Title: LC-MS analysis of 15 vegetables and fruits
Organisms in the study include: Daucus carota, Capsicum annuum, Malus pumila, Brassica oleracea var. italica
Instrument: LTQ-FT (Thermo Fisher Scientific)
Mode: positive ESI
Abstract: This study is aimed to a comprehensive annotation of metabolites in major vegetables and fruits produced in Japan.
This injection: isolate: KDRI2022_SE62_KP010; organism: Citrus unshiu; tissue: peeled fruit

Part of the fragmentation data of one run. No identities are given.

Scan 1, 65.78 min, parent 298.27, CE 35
abundant [>20%]: 280.25

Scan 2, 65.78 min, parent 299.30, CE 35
abundant [>20%]: 281.22, 282.27

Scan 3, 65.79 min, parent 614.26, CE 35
abundant [>20%]: 309.92, 469.55, 506.81, 524.26, 555.04, 560.35, 575.34, 584.20, 587.07, 596.41

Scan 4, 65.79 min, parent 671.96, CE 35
abundant [>20%]: 298.11, 397.35, 504.88, 538.52, 540.97, 559.26, 613.47, 639.37, 641.36, 653.57

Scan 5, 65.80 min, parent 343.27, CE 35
abundant [>20%]: 240.21, 325.27
low abundance [<5%]: 307.18

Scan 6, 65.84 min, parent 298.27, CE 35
abundant [>20%]: 280.27

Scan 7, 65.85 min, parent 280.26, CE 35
abundant [>20%]: 250.28, 262.24
less abundant [5-20%]: 94.90, 119.03, 120.97, 132.99, 139.95, 154.07, 260.30, 263.26

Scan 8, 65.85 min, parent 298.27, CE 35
abundant [>20%]: 281.28, 282.32

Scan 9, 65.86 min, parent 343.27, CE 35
abundant [>20%]: 240.23, 325.24
low abundance [<5%]: 307.33

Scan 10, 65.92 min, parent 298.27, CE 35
abundant [>20%]: 280.25

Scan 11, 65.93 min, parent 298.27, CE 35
abundant [>20%]: 281.25
less abundant [5-20%]: 282.36

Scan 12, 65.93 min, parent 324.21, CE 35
abundant [>20%]: 268.14

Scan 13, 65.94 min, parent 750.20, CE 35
abundant [>20%]: 298.26, 299.28, 575.37, 644.19, 648.65, 662.15, 714.15, 731.13, 732.49, 733.15

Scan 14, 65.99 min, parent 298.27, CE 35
abundant [>20%]: 281.27

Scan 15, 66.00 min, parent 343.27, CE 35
abundant [>20%]: 325.21
less abundant [5-20%]: 240.26
low abundance [<5%]: 307.29

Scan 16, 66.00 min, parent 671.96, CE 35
abundant [>20%]: 280.24, 281.26, 298.15, 299.09, 653.26
less abundant [5-20%]: 237.81, 367.16, 540.96, 613.15, 654.32

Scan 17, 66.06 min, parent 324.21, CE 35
abundant [>20%]: 268.17
low abundance [<5%]: 212.09

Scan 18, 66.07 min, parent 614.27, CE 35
abundant [>20%]: 280.54, 381.07, 399.43, 408.98, 419.16, 494.76, 539.62, 555.41, 558.90, 581.91

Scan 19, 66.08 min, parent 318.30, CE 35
abundant [>20%]: 283.36, 300.49, 301.30
less abundant [5-20%]: 282.45

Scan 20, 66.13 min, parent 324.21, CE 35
abundant [>20%]: 268.16
low abundance [<5%]: 212.01

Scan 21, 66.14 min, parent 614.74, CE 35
abundant [>20%]: 298.24, 381.56, 383.36, 432.41, 467.37, 469.93, 578.58, 596.15, 597.37, 601.79

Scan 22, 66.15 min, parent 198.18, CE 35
abundant [>20%]: 68.86, 80.90, 82.92, 92.92, 94.87, 96.95, 99.83, 106.97, 120.99, 180.05

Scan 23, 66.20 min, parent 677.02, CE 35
abundant [>20%]: 300.56, 316.50, 318.33, 441.38, 485.05, 629.81, 641.02, 645.96, 658.32, 659.25

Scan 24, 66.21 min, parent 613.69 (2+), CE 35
abundant [>20%]: 441.13, 448.19, 456.26, 516.60, 529.82, 554.40, 577.73, 587.27, 595.83, 596.63

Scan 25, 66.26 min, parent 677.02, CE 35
abundant [>20%]: 443.33, 499.30, 577.45, 602.47, 631.43, 648.39, 658.68
less abundant [5-20%]: 385.32, 529.41, 619.52

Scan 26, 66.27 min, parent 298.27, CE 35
abundant [>20%]: 280.24

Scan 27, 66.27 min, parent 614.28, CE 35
abundant [>20%]: 332.75, 341.32, 402.37, 508.89, 534.63, 537.47, 575.94, 595.72, 596.37, 604.70

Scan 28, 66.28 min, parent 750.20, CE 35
abundant [>20%]: 281.51, 351.45, 413.25, 522.08, 704.25, 706.52, 714.19, 722.58, 731.65, 736.28

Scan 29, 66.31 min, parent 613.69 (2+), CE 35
abundant [>20%]: 243.12, 518.12, 553.49, 561.09, 567.53, 568.83, 570.96, 595.39, 596.38, 597.57

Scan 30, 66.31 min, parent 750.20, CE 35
abundant [>20%]: 458.13, 482.53, 522.05, 590.29, 657.93, 688.50, 715.19, 731.28, 732.76, 737.52

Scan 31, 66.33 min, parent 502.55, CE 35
abundant [>20%]: 209.00, 393.89, 467.22, 484.43, 485.31, 487.69, 496.47
less abundant [5-20%]: 428.29, 441.78, 463.25

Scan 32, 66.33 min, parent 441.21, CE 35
abundant [>20%]: 241.06, 295.24
less abundant [5-20%]: 205.20, 223.07, 367.67, 369.24, 423.28
low abundance [<5%]: 253.13, 311.16, 323.43

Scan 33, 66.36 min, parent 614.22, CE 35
abundant [>20%]: 307.00, 351.24, 367.19, 527.92, 534.45, 567.56, 578.02, 587.03, 596.27, 600.35

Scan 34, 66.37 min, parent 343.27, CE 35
abundant [>20%]: 325.21
low abundance [<5%]: 240.31, 307.13

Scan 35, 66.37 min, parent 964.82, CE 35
abundant [>20%]: 698.38, 784.09, 876.26, 884.36, 904.60, 931.52, 946.04, 946.77
less abundant [5-20%]: 318.45, 589.95

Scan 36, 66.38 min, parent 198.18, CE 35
abundant [>20%]: 68.92, 80.92, 82.95, 94.87, 96.93, 99.99, 106.98, 110.96, 121.07, 180.02

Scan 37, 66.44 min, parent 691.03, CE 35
abundant [>20%]: 296.42, 318.32, 330.60, 409.17, 472.94, 505.55, 518.12, 575.32, 637.49, 668.93

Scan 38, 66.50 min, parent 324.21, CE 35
abundant [>20%]: 268.13

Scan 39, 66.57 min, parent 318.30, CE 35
abundant [>20%]: 284.21, 302.29
less abundant [5-20%]: 282.32, 300.35, 301.50

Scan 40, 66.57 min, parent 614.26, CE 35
abundant [>20%]: 237.06, 298.33, 321.21, 326.27, 493.54, 516.03, 554.37, 567.52, 578.83, 596.44

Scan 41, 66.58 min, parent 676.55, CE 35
abundant [>20%]: 318.35
less abundant [5-20%]: 282.37, 300.39, 648.33, 658.27
low abundance [<5%]: 270.09, 319.15, 600.70, 633.59, 676.53

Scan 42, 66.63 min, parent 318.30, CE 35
abundant [>20%]: 284.40, 302.22
less abundant [5-20%]: 282.30, 283.52, 300.31

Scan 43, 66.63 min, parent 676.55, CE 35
abundant [>20%]: 318.31
less abundant [5-20%]: 282.37, 300.55, 658.24, 659.85, 661.31
low abundance [<5%]: 319.22, 320.38, 545.90, 649.23

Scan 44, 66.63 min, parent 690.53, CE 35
abundant [>20%]: 318.36
less abundant [5-20%]: 300.45, 371.04, 372.20
low abundance [<5%]: 319.42, 354.33, 672.41

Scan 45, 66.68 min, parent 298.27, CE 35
abundant [>20%]: 280.24

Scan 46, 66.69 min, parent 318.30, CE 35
abundant [>20%]: 284.35, 302.19
less abundant [5-20%]: 282.39, 300.23

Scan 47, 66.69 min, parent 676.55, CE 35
abundant [>20%]: 318.29
less abundant [5-20%]: 298.15, 300.29, 306.94, 319.30, 658.45
low abundance [<5%]: 439.44

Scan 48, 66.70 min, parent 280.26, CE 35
abundant [>20%]: 154.08, 250.23, 262.22
less abundant [5-20%]: 90.93, 94.94, 119.01, 133.03, 140.05, 252.28, 260.32

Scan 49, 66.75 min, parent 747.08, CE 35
abundant [>20%]: 318.39
less abundant [5-20%]: 280.33, 298.26, 300.46
low abundance [<5%]: 282.30

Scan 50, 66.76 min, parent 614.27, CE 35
abundant [>20%]: 298.14, 299.21, 300.50, 318.24, 398.72, 428.37, 541.38, 553.24, 595.13, 597.54

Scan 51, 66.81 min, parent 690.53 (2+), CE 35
abundant [>20%]: 318.35
less abundant [5-20%]: 280.27, 282.23, 298.14
low abundance [<5%]: 300.25, 427.37, 639.72

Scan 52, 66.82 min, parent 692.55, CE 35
abundant [>20%]: 318.35
less abundant [5-20%]: 280.47, 298.23, 300.41, 320.31, 674.06
low abundance [<5%]: 282.24, 296.55, 620.80, 674.87

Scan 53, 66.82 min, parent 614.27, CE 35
abundant [>20%]: 280.32, 298.25, 366.30, 595.39, 596.21, 597.03
less abundant [5-20%]: 299.33, 341.26, 460.23, 591.77

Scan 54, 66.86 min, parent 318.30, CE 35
abundant [>20%]: 283.30, 300.32, 301.28
less abundant [5-20%]: 282.39

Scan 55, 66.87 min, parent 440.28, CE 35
abundant [>20%]: 184.08, 422.32
less abundant [5-20%]: 358.63

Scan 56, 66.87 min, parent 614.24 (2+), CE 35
abundant [>20%]: 280.22, 318.51, 595.54, 596.56
less abundant [5-20%]: 221.25, 281.28, 440.48, 507.03, 508.25, 583.65

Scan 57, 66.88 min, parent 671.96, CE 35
abundant [>20%]: 280.24, 281.44, 298.24, 299.17, 593.18, 653.67
less abundant [5-20%]: 604.63, 621.93, 643.72, 662.37

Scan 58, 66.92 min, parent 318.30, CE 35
abundant [>20%]: 283.40, 301.27
less abundant [5-20%]: 282.37, 300.26

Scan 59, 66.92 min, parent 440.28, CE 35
abundant [>20%]: 184.04, 422.31

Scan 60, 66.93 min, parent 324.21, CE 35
abundant [>20%]: 268.15
low abundance [<5%]: 212.09
